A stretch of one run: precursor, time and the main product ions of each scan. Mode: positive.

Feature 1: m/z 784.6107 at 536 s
strong (>30%): 309.2920
medium (5-30%): 310.2955 133.0915 784.6107
weak (<5%): 177.1198 89.0640 353.3202 767.5828 311.2985

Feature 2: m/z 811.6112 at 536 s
strong (>30%): 309.2919
medium (5-30%): 310.2950 133.0916
weak (<5%): 89.0639 177.1196 311.2984 353.3191

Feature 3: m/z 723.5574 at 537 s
strong (>30%): 309.2930 310.2960
medium (5-30%): 133.0918 89.0642 311.2983
weak (<5%): 177.1197 353.3209

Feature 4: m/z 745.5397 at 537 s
strong (>30%): 745.5402
weak (<5%): 310.2958 309.2926 311.2986

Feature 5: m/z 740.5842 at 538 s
strong (>30%): 309.2926
medium (5-30%): 310.2960 133.0917
weak (<5%): 740.5840 177.1200 89.0642 311.2991 723.5567 353.3212

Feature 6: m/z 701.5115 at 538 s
strong (>30%): 701.5121
weak (<5%): 310.2958 309.2924 311.2990

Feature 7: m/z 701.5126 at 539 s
strong (>30%): 701.5131
weak (<5%): 310.2964 309.2929 311.2993

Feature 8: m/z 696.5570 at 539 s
strong (>30%): 309.2930
medium (5-30%): 310.2964
weak (<5%): 133.0920 696.5571 679.5291 311.2993 177.1199

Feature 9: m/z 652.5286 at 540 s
strong (>30%): 309.2931
medium (5-30%): 310.2965
weak (<5%): 133.0920 311.2988

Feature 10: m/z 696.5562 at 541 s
strong (>30%): 309.2928
medium (5-30%): 310.2962
weak (<5%): 133.0920 311.2986 89.0645

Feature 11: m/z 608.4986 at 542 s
strong (>30%): 309.2919
medium (5-30%): 310.2952
weak (<5%): 133.0914 311.2977

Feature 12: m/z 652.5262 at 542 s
strong (>30%): 309.2918
medium (5-30%): 310.2952
weak (<5%): 133.0911 311.2973

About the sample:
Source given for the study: food metagenome
MS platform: maXis
Study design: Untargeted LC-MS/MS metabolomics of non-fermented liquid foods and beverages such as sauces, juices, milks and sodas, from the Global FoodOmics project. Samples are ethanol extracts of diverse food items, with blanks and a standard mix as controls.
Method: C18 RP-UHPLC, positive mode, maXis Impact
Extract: ethanol
Study: GFOP - Food - Plate8 normalLQ
Tags: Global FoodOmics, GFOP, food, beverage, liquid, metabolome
